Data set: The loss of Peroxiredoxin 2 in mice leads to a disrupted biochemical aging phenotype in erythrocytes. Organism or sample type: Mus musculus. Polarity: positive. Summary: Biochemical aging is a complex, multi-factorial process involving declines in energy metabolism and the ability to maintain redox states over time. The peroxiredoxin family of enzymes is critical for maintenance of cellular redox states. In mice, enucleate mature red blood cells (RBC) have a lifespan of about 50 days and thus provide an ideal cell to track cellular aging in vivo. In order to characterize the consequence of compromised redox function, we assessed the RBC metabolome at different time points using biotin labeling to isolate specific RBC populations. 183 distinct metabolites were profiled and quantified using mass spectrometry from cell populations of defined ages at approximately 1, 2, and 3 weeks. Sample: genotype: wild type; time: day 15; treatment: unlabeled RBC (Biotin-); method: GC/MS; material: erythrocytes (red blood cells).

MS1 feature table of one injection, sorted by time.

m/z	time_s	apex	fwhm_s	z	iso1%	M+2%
250.3	182	9.5e4	2	-	-	-
230.1	182	1.3e5	1	-	-	-
232.9	182	1.3e5	2	-	-	-
213.1	182	6.9e4	1	-	-	-
217.5	183	2.1e5	2	-	-	-
282.2	183	1.1e5	2	-	-	-
214.5	183	6.6e4	1	-	-	-
202.9	183	2.0e5	2	-	-	-
216.1	183	1.4e5	1	-	-	-
209.2	183	1.4e5	2	-	-	-
215.2	183	1.3e5	1	-	-	-
201.2	183	6.4e4	1	-	-	-
283.1	183	7.7e4	2	-	-	-
239.9	184	6.2e4	2	-	-	-
142.2	185	9.4e4	1	-	-	-
98.6	185	1.1e5	2	-	-	-
183.9	185	7.8e4	2	-	-	-
89.1	186	8.7e4	2	-	-	-
95.2	186	6.7e4	2	-	-	-
166.0	186	1.2e5	1	-	-	-
142.5	186	1.4e5	2	-	-	-
159.2	187	1.5e5	1	-	-	-
128.7	187	1.4e5	2	-	-	-
141.9	187	1.4e5	1	-	-	-
158.4	187	1.3e5	1	-	-	-
97.4	187	7.2e4	3	-	-	-
105.3	187	1.2e5	3	-	-	-
116.5	187	8.7e4	2	-	-	-
186.4	188	2.0e5	2	-	-	-
281.7	188	9.8e4	3	-	-	-
283.1	188	8.1e4	2	-	-	-
150.2	188	2.2e5	1	-	-	-
152.2	188	1.8e5	1	-	-	-
145.4	189	1.1e5	2	-	-	-
129.9	189	7.5e4	1	-	-	-
161.1	189	6.0e4	1	-	-	-
206.1	189	1.0e5	1	-	-	-
98.2	189	8.7e4	5	-	-	-
119.2	190	8.9e4	2	-	-	-
221.1	190	8.8e4	2	-	-	-
